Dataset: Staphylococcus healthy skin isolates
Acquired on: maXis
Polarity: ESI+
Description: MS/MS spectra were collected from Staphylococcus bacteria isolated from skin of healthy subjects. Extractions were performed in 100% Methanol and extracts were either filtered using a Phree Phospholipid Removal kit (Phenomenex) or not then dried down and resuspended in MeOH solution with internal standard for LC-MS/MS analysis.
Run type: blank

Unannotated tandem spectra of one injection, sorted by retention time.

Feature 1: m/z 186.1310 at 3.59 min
83.0516 : 63
86.0995 : 22
89.0397 : 61
97.0359 : 46
99.0529 : 69
107.0537 : 53
121.0705 : 49
127.0692 : 45
127.0955 : 66
135.0792 : 36
144.0918 : 31
145.1061 : 51
154.9792 : 35
163.1149 : 999
164.0867 : 24
164.1171 : 59
179.9738 : 45
181.1073 : 32
181.1246 : 48
186.1318 : 429

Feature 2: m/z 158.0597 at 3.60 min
89.0606 : 999
102.0967 : 736
133.9565 : 772

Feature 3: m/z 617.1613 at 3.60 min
116.0568 : 225
172.0802 : 54
172.1117 : 222
172.1344 : 117
173.1089 : 167
190.0426 : 52
217.2224 : 51
226.1827 : 113
236.9162 : 77
239.9590 : 56
244.0758 : 54
287.9464 : 99
342.2504 : 45
344.1507 : 63
381.0284 : 52
385.9802 : 66
406.9139 : 51
409.7709 : 79
410.0517 : 347
410.4767 : 48
411.0129 : 62
411.0701 : 293
411.9646 : 56
412.0154 : 51
412.0689 : 999
413.0627 : 105
414.0628 : 52
418.1386 : 70
437.1998 : 49
480.3446 : 48
554.2088 : 63
570.8984 : 36
575.1323 : 49
578.0516 : 59
579.3974 : 42
615.1713 : 54

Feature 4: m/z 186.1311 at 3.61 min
89.0423 : 51
99.0562 : 141
125.0586 : 46
127.0974 : 111
135.0920 : 41
145.1055 : 203
163.0428 : 63
163.1183 : 879
164.1167 : 103
168.1175 : 50
169.1257 : 64
181.0810 : 44
181.1220 : 313
182.1196 : 64
186.1323 : 999

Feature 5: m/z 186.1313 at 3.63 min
86.0965 : 61
94.9311 : 56
99.0503 : 35
99.0649 : 36
127.0959 : 187
128.0840 : 52
135.0803 : 57
144.0046 : 73
145.1085 : 178
163.1160 : 912
164.0839 : 19
164.1155 : 161
169.0863 : 35
171.1401 : 85
175.0034 : 34
180.0255 : 78
181.1292 : 339
181.9736 : 60
183.1149 : 40
186.1313 : 999

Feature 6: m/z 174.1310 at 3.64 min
132.0014 : 827
139.0389 : 999
139.1118 : 203
145.0956 : 218
156.0918 : 562

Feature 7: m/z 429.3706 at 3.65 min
139.0915 : 156
157.0556 : 291
185.1166 : 213
200.1520 : 174
201.1577 : 209
204.1826 : 221
211.1429 : 191
215.0831 : 174
217.1732 : 178
219.1782 : 61
219.2130 : 334
223.0636 : 248
227.0730 : 239
249.2504 : 213
255.1612 : 209
257.1778 : 226
270.2201 : 130
278.2571 : 126
303.1379 : 165
349.1822 : 91
367.3238 : 200
368.2993 : 148
370.1204 : 165
370.2639 : 122
387.3950 : 209
391.3170 : 48
395.3769 : 213
411.3951 : 143
413.3713 : 391
427.2709 : 87
427.3366 : 78
429.3719 : 999

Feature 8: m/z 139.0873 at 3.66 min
138.0601 : 79
138.9939 : 67
139.0521 : 97
139.0873 : 999
139.1246 : 124

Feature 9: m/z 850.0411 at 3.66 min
175.9905 : 78
228.9117 : 61
244.9116 : 73
248.9135 : 56
258.9391 : 53
266.1532 : 55
271.7184 : 52
288.0028 : 56
299.9278 : 78
318.9046 : 65
341.9445 : 50
342.7962 : 52
368.9608 : 56
391.9046 : 50
409.9456 : 78
410.9552 : 65
418.9479 : 55
451.9287 : 79
498.8331 : 53
501.0030 : 67
523.9319 : 82
543.9807 : 66
563.9828 : 113
609.9615 : 58
635.9627 : 53
655.9768 : 96
675.9869 : 127
685.1727 : 64
693.9818 : 126
743.8468 : 60
807.5182 : 61
807.9923 : 999
808.9717 : 219
809.0129 : 147
846.7107 : 55
850.0431 : 416

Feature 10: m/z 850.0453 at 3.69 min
227.9326 : 49
236.9587 : 51
244.0917 : 40
279.9769 : 35
297.9294 : 35
299.9243 : 36
310.1848 : 39
317.9476 : 38
319.9137 : 68
320.9193 : 40
359.0151 : 31
370.0371 : 45
389.9671 : 35
431.1235 : 34
451.9400 : 41
454.9582 : 31
471.9029 : 35
473.0344 : 31
477.1203 : 33
532.1501 : 33
541.9913 : 29
543.9527 : 108
563.9152 : 32
563.9670 : 81
564.9752 : 54
568.9241 : 46
592.0465 : 41
606.9576 : 39
654.8359 : 33
655.9866 : 52
675.9847 : 88
808.0033 : 999
808.9553 : 102
809.0038 : 130
848.0596 : 31
850.0485 : 261

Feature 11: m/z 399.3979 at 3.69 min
83.0892 : 245
97.0666 : 291
107.0877 : 177
145.1063 : 198
149.1355 : 434
161.1349 : 194
163.0891 : 190
177.1698 : 400
186.1353 : 240
189.1442 : 223
193.1988 : 105
219.0628 : 114
235.2456 : 291
235.8754 : 219
239.1512 : 148
261.2788 : 177
265.1653 : 122
271.1361 : 185
273.2617 : 148
273.9404 : 164
275.2622 : 211
287.2799 : 164
301.2902 : 122
310.1556 : 219
312.2190 : 173
342.0468 : 219
343.1566 : 215
347.2213 : 215
356.9611 : 173
360.1559 : 253
367.0268 : 164
381.3201 : 122
382.3650 : 164
393.1341 : 160
397.3836 : 999
399.3974 : 691

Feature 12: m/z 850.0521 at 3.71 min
175.9880 : 57
212.9227 : 48
227.8766 : 44
228.9224 : 48
247.9339 : 90
248.8868 : 59
248.9118 : 65
258.9576 : 69
319.9324 : 54
339.9387 : 51
346.9977 : 46
369.9345 : 56
370.9713 : 42
373.0993 : 46
411.9482 : 45
431.9527 : 58
439.9986 : 51
440.9872 : 57
449.9616 : 45
471.9546 : 50
471.9863 : 47
479.9530 : 48
543.9686 : 69
544.9189 : 46
553.0811 : 82
563.9622 : 48
584.9410 : 42
621.8848 : 48
675.9795 : 234
696.9933 : 56
806.5814 : 42
807.9100 : 69
808.0102 : 999
808.1545 : 63
809.0037 : 241
850.0486 : 484

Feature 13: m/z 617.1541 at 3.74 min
116.0418 : 53
116.0559 : 75
172.1111 : 123
239.9568 : 48
240.9508 : 47
262.9012 : 25
277.0461 : 97
293.1174 : 50
331.2125 : 100
333.2498 : 70
352.9416 : 55
356.9868 : 63
359.8699 : 43
409.1550 : 32
410.0566 : 416
410.9938 : 82
411.0693 : 623
411.9650 : 88
412.0013 : 102
412.0655 : 999
412.9871 : 47
413.0575 : 67
414.0662 : 128
415.0633 : 48
421.8915 : 58
451.0870 : 97
453.1052 : 118
541.0269 : 98
541.7052 : 53
543.1663 : 22
551.3843 : 43
614.4228 : 62

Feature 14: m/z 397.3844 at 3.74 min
131.0899 : 887
135.1010 : 837
147.1199 : 599
175.1500 : 587
189.1518 : 787
201.0459 : 524
211.2429 : 524
219.1600 : 549
221.2280 : 400
233.1788 : 462
259.2374 : 999
271.1367 : 862
275.2773 : 450
278.0967 : 549
287.2570 : 475
332.1974 : 899
338.3889 : 412
355.3669 : 300
361.3431 : 412
373.1601 : 225
377.2374 : 387
377.3884 : 912
382.2574 : 300
395.3199 : 375
395.3483 : 599

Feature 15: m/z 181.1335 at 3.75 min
121.0982 : 107
141.9562 : 321
153.1387 : 345
153.1746 : 40
159.9121 : 159
159.9546 : 128
159.9799 : 186
181.1318 : 999

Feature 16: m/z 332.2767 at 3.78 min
123.1191 : 210
131.0752 : 307
135.1148 : 194
149.0620 : 530
153.1270 : 158
168.1367 : 121
191.1786 : 999
197.1227 : 239
207.2052 : 154
209.1851 : 222
237.1224 : 166
239.1766 : 154
240.2234 : 44
241.1697 : 44
247.0739 : 251
255.1596 : 129
263.1508 : 210
270.0586 : 150
270.1245 : 190
273.1227 : 129
273.1713 : 190
286.1385 : 315
291.2603 : 142
307.2096 : 368
310.0786 : 174
315.2723 : 109
330.1902 : 235

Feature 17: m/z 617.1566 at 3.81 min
116.0597 : 111
128.1449 : 111
130.0491 : 72
172.0874 : 124
172.1186 : 489
173.1129 : 148
173.7921 : 63
218.1273 : 67
239.9654 : 56
263.9298 : 102
275.1685 : 148
301.0394 : 102
341.2256 : 82
349.2254 : 82
351.1696 : 50
369.1880 : 33
409.9058 : 111
410.0577 : 302
411.0622 : 513
411.9397 : 70
412.0614 : 999
413.0664 : 308
414.0675 : 250
415.0734 : 98
453.0851 : 63
497.2056 : 141
512.0122 : 50
601.3132 : 104

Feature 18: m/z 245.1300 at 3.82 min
113.0916 : 66
116.0394 : 81
119.0919 : 82
133.0748 : 124
135.1138 : 88
154.0720 : 59
178.9388 : 46
183.1146 : 77
185.1391 : 81
187.1236 : 21
203.0313 : 110
204.0377 : 60
205.1525 : 77
210.1985 : 96
222.0081 : 60
222.0564 : 68
245.1266 : 999

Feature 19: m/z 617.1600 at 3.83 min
97.0641 : 97
116.0071 : 77
116.0562 : 393
172.1226 : 140
174.1232 : 87
211.1443 : 68
244.0683 : 97
326.1202 : 58
331.2119 : 43
340.1005 : 62
379.0819 : 45
387.1909 : 97
389.0385 : 88
394.9094 : 87
410.0614 : 420
411.0142 : 58
411.0686 : 535
412.0074 : 75
412.0656 : 999
412.1996 : 60
413.0576 : 72
414.0440 : 93
415.0553 : 38
415.6708 : 22
533.3369 : 55
555.1422 : 58
567.3569 : 53
572.2591 : 42
614.3436 : 60

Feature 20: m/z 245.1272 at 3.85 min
85.0639 : 766
120.0826 : 453
160.1008 : 197
164.2085 : 232
172.1073 : 500
198.1524 : 325
202.9924 : 151
203.0429 : 999
203.0996 : 917
229.0942 : 464

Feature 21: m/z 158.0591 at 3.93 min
157.1233 : 55
158.0592 : 999
158.1143 : 126
158.1534 : 116

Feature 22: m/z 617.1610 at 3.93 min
116.0576 : 136
117.0565 : 153
172.1136 : 144
239.9528 : 71
240.9514 : 56
243.1545 : 100
248.2853 : 63
256.0342 : 56
281.9091 : 90
293.2223 : 56
301.1229 : 91
305.1497 : 80
313.1950 : 103
341.2463 : 61
346.3698 : 58
347.9879 : 85
383.2995 : 65
385.2425 : 63
392.9667 : 86
405.1207 : 65
410.0636 : 498
410.9707 : 56
411.0735 : 602
412.0169 : 191
412.0616 : 999
413.0712 : 274
413.1273 : 56
414.0703 : 70
437.9995 : 53
455.0008 : 66
455.1147 : 70
458.2240 : 70
471.9369 : 56
531.3926 : 63
563.2781 : 71
615.0919 : 56

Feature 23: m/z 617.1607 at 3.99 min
85.0652 : 120
116.0531 : 315
172.1140 : 242
229.1538 : 118
230.0380 : 73
232.9866 : 143
270.9867 : 85
283.1817 : 52
307.1246 : 91
308.0959 : 97
341.1764 : 81
345.1215 : 100
382.0938 : 73
393.9637 : 66
408.8301 : 31
409.9908 : 87
410.0618 : 522
411.0652 : 522
411.1338 : 46
412.0629 : 999
413.0646 : 114
413.9524 : 64
414.0099 : 56
414.0569 : 62
428.0797 : 174
428.2130 : 37
457.1570 : 89
469.3748 : 44
475.9573 : 56
476.2529 : 97
476.3165 : 97
523.0266 : 60
552.8826 : 52
581.0504 : 68
597.0950 : 68
615.1521 : 68

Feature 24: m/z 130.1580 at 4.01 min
130.0513 : 256
130.0887 : 384
130.1589 : 999

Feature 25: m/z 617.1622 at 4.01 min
172.1150 : 167
173.1050 : 53
208.9206 : 58
225.0574 : 87
239.9540 : 61
279.0659 : 61
300.7351 : 95
307.1406 : 129
308.1832 : 87
333.9250 : 29
335.1202 : 44
359.2374 : 78
381.1709 : 51
401.1923 : 80
409.6827 : 54
410.0626 : 434
411.0556 : 430
411.3524 : 26
411.9886 : 54
412.0646 : 999
413.0660 : 279
414.0595 : 135
475.2919 : 70
503.1371 : 58
546.8909 : 56
564.3426 : 68
568.3444 : 82
579.2242 : 58
597.5015 : 106
615.2728 : 106

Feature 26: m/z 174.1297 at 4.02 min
122.0185 : 185
128.0655 : 254
132.0808 : 170
150.0118 : 110
172.1152 : 201
174.1314 : 999

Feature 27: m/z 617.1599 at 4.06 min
116.0556 : 311
172.1122 : 205
239.9259 : 53
240.9583 : 69
261.2088 : 75
266.9276 : 106
271.1008 : 77
299.0571 : 79
304.0809 : 110
305.1686 : 94
350.9485 : 85
355.9960 : 69
369.0696 : 104
382.1227 : 102
400.9944 : 90
407.8860 : 24
409.9268 : 49
409.9807 : 94
410.0716 : 588
411.0219 : 118
411.0642 : 582
411.4248 : 24
412.0629 : 999
413.0678 : 151
413.2753 : 33
419.1214 : 142
425.1758 : 71
435.2215 : 65
452.9585 : 41
542.0106 : 114
581.3295 : 85
598.2471 : 41

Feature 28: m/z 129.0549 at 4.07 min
84.0466 : 999

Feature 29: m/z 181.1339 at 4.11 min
85.0678 : 572
97.0685 : 524
139.9672 : 388
141.9604 : 553
162.0497 : 708
163.1480 : 728
181.1325 : 999

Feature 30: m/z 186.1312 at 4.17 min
99.0620 : 156
127.0948 : 281
143.9992 : 188
145.1050 : 167
163.1145 : 999
163.8617 : 53
164.0971 : 167
165.1184 : 181
181.1195 : 164

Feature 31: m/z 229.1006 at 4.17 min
89.0608 : 610
142.9998 : 451
144.9484 : 442
149.1335 : 548
181.0940 : 716
186.9920 : 477
229.1018 : 999

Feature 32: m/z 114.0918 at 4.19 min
77.2831 : 127
114.0915 : 999

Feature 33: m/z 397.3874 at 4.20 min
91.0531 : 262
97.1032 : 297
111.1143 : 201
113.1187 : 175
123.1079 : 257
141.1341 : 288
149.1347 : 432
151.1445 : 353
155.0538 : 262
161.1144 : 231
163.1502 : 270
165.1658 : 175
193.1846 : 236
209.2211 : 166
217.1831 : 249
250.2640 : 183
251.1701 : 175
255.2095 : 227
258.2504 : 222
259.2471 : 388
262.9987 : 183
273.0241 : 170
280.2714 : 196
287.2780 : 205
288.2810 : 244
299.0746 : 196
309.1897 : 323
315.3037 : 292
329.3480 : 218
337.3447 : 196
343.3436 : 319
348.1824 : 201
361.2653 : 249
378.7151 : 166
395.3401 : 201
397.3817 : 999

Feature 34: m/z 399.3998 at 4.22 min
98.1014 : 459
109.1012 : 263
123.0834 : 115
135.1127 : 196
149.1350 : 966
162.1348 : 344
163.1452 : 479
173.1353 : 392
178.0802 : 351
179.1826 : 338
191.1151 : 324
197.1323 : 385
203.1711 : 270
205.1942 : 412
206.1856 : 581
217.1881 : 365
233.2241 : 304
243.2275 : 284
247.2401 : 540
258.2292 : 378
285.2559 : 257
287.2669 : 176
297.1413 : 385
313.2527 : 324
313.2794 : 304
317.2018 : 189
323.2545 : 202
336.3298 : 277
339.1038 : 223
342.2663 : 257
360.3230 : 223
376.9578 : 128
381.4074 : 263
387.7904 : 209
397.2990 : 176
397.3841 : 999

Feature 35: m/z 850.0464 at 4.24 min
173.0053 : 38
198.1360 : 44
245.9393 : 115
246.9071 : 43
248.9250 : 50
254.9972 : 46
277.9536 : 36
281.1308 : 44
319.8751 : 44
329.0286 : 44
359.3551 : 36
387.9025 : 34
389.9872 : 45
391.9268 : 32
407.9595 : 41
439.9791 : 38
451.9494 : 43
452.9467 : 32
460.9819 : 51
520.8463 : 39
523.9675 : 39
543.9587 : 46
544.9827 : 40
563.9194 : 38
563.9525 : 43
584.8785 : 38
655.9447 : 36
657.9552 : 42
675.9647 : 85
804.1229 : 51
808.0020 : 999
808.9035 : 39
809.0059 : 173
810.0198 : 32
813.1908 : 41
850.0545 : 323

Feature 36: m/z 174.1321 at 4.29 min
90.9025 : 119
129.0665 : 119
149.9393 : 172
150.0104 : 50
174.1335 : 999

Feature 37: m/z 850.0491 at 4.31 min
183.1489 : 52
212.0358 : 54
220.9420 : 45
236.1328 : 59
236.9572 : 138
245.0807 : 41
245.9328 : 37
250.9106 : 43
254.9735 : 49
267.8866 : 43
268.9153 : 46
299.9052 : 37
299.9307 : 46
319.9365 : 43
327.2216 : 50
327.9913 : 37
359.9449 : 97
409.9564 : 49
435.1431 : 66
451.9379 : 45
456.9600 : 48
479.1853 : 59
500.9940 : 42
543.9482 : 54
563.9583 : 92
569.4379 : 47
584.9888 : 64
655.8462 : 52
656.8183 : 45
675.9677 : 149
807.0811 : 45
807.8354 : 43
807.9950 : 999
809.0039 : 200
810.0215 : 64
850.0433 : 309

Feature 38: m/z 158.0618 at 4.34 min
98.0313 : 247
113.0602 : 280
158.0620 : 999

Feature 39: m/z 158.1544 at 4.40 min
112.0780 : 50
116.1069 : 204
158.1570 : 999

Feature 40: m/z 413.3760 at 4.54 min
119.0875 : 147
151.1153 : 154
151.1519 : 102
163.1466 : 170
175.1451 : 227
188.1304 : 205
191.1822 : 109
213.1873 : 247
219.1282 : 147
256.1981 : 170
261.2559 : 106
272.0816 : 176
275.9736 : 240
296.1977 : 141
301.1538 : 211
311.2791 : 102
316.1645 : 74
336.0095 : 93
349.2259 : 122
369.3599 : 147
370.3201 : 102
373.0930 : 115
375.9981 : 96
379.2774 : 106
389.9716 : 80
390.9932 : 208
394.3490 : 227
395.3443 : 314
396.3644 : 102
397.3398 : 102
397.3808 : 221
398.0960 : 54
411.0686 : 173
411.1125 : 157
411.3386 : 128
413.3787 : 999
